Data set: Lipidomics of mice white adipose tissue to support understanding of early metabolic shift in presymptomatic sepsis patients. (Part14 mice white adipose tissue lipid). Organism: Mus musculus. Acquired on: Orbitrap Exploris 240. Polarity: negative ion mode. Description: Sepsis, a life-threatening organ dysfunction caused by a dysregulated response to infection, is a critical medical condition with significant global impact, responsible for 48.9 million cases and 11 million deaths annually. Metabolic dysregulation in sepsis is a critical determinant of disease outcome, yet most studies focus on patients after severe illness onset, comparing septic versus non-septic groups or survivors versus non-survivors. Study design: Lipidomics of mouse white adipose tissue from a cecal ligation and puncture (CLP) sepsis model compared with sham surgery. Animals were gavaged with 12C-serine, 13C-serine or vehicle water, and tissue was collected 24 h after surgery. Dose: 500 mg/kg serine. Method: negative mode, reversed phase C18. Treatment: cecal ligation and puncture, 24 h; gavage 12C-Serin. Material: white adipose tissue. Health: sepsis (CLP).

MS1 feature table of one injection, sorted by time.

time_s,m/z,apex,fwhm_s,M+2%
859,1185.326,1.5e5,3,-
860,1258.151,5.6e5,4,88
860,1256.151,3.1e5,4,-
860,743.604,1.2e5,3,-
861,1307.275,1.6e5,4,-
862,1401.196,1.5e5,3,-
863,1345.161,1.9e5,16,-
863,1444.078,1.7e5,7,-
863,1425.173,2.1e5,14,-
863,229.921,1.3e5,7,-
863,217.866,1.2e5,7,-
864,207.837,2.5e5,7,-
864,219.845,2.4e5,12,-
864,261.892,2.3e5,11,-
864,215.868,1.8e5,11,-
864,502.138,1.4e5,7,76
864,231.917,1.3e5,7,-
864,303.939,1.2e5,6,-
865,682.591,7.8e5,4,40
865,709.610,5.9e5,4,11
865,760.607,3.0e5,4,-
865,205.840,2.6e5,6,-
865,771.479,2.2e5,3,69
865,781.507,1.8e5,4,33
865,263.889,1.3e5,7,-
865,1421.173,2.6e5,10,-
865,221.842,1.9e5,12,-
865,1445.076,1.6e5,5,53
865,1344.162,1.5e5,15,-
865,1443.079,1.4e5,5,-
866,1346.159,1.8e5,11,52
866,734.591,1.2e5,3,-
867,666.604,9.4e5,5,11
867,656.575,3.5e5,4,36
867,856.688,1.9e5,4,-
867,1488.231,1.1e6,6,39
867,1480.200,7.4e5,6,-
867,1097.200,5.7e5,3,103
867,1301.244,2.6e5,5,94
867,1087.129,2.0e5,6,45
